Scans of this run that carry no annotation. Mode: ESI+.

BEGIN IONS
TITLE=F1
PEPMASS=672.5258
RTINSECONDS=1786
672.522 86
461.286 7
460.278 22
459.278 100
441.280 4
425.296 5
357.150 5
309.199 5
283.257 12
END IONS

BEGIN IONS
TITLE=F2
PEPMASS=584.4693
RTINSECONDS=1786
584.472 14
567.437 6
566.423 13
373.228 4
372.224 16
371.228 100
327.208 5
300.148 8
133.083 5
105.071 13
END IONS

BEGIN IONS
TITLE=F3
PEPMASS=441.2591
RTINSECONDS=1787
439.297 65
425.295 11
399.182 13
393.419 9
387.283 9
379.460 10
359.148 14
358.148 44
357.276 8
357.144 100
324.082 68
323.222 8
318.030 12
303.193 9
292.061 12
289.264 10
261.172 11
260.196 9
260.012 10
105.073 14
95.082 10
93.064 11
END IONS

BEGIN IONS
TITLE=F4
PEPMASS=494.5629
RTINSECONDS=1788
494.562 100
443.358 2
358.152 2
357.149 5
298.345 2
283.174 3
270.319 2
130.040 27
102.127 1
101.002 1
END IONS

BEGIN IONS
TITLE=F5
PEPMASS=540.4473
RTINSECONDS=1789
538.583 57
537.574 5
426.112 11
329.204 5
328.213 17
327.203 100
310.063 5
292.057 24
283.175 14
270.039 4
END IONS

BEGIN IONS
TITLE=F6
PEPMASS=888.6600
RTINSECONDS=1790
884.294 49
873.684 84
872.567 45
843.802 59
771.519 48
740.863 45
691.320 45
667.331 51
644.467 62
599.473 51
561.479 51
552.316 56
499.310 58
452.310 52
446.201 48
413.378 52
309.272 100
297.239 58
284.261 51
272.025 69
270.031 51
157.122 47
END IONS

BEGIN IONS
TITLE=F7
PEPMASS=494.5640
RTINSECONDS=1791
494.564 100
357.147 3
298.345 1
283.175 3
270.316 4
268.298 1
130.040 15
END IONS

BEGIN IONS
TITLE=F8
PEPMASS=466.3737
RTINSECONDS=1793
466.370 92
464.305 70
450.359 29
449.343 91
426.235 28
425.209 70
423.244 28
414.299 29
409.245 35
363.305 95
357.140 81
352.116 28
335.194 34
306.029 35
301.266 77
296.184 32
281.156 100
131.085 59
110.059 30
105.087 37
97.064 29
87.037 36
END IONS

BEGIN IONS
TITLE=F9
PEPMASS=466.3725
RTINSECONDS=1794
451.377 31
450.349 73
449.352 100
448.353 30
408.322 45
407.345 64
406.118 34
403.167 34
357.142 49
331.153 35
329.155 31
313.130 31
310.238 52
301.273 77
283.169 38
281.159 69
242.281 36
145.100 31
136.139 37
117.091 38
99.053 34
87.038 59
END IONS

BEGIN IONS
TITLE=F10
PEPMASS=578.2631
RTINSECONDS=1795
578.262 100
576.361 2
575.355 2
488.265 2
487.272 8
479.145 4
478.141 18
464.139 3
447.130 3
434.157 2
433.158 2
432.166 2
431.206 4
403.184 2
401.153 2
396.227 5
389.158 3
387.150 3
361.146 3
360.132 8
357.145 2
296.116 3
END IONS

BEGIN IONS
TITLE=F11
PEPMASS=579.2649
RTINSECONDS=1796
579.261 100
577.374 6
532.260 4
520.194 3
488.273 4
487.275 9
479.139 12
478.133 36
408.299 3
403.168 13
397.226 8
396.230 4
389.164 5
388.150 6
387.149 7
375.159 3
361.134 4
360.135 7
305.193 4
296.111 5
117.092 6
105.066 10
END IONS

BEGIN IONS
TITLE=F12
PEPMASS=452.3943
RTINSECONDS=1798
450.343 12
436.376 7
435.372 55
415.126 7
414.187 19
413.183 90
387.317 6
387.238 7
370.157 6
360.313 8
359.307 22
302.294 10
301.272 100
299.225 7
273.031 18
257.255 6
240.148 6
156.153 6
133.086 18
130.037 11
111.116 6
97.093 8
END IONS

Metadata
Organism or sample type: Bacteria (unidentified marine isolate)
MS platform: micrOTOF-Q II
Extract: ethyl acetate
Method: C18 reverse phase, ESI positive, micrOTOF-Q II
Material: bacterial culture extract
Insecticidal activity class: C
Medium: A1 liquid medium
Title: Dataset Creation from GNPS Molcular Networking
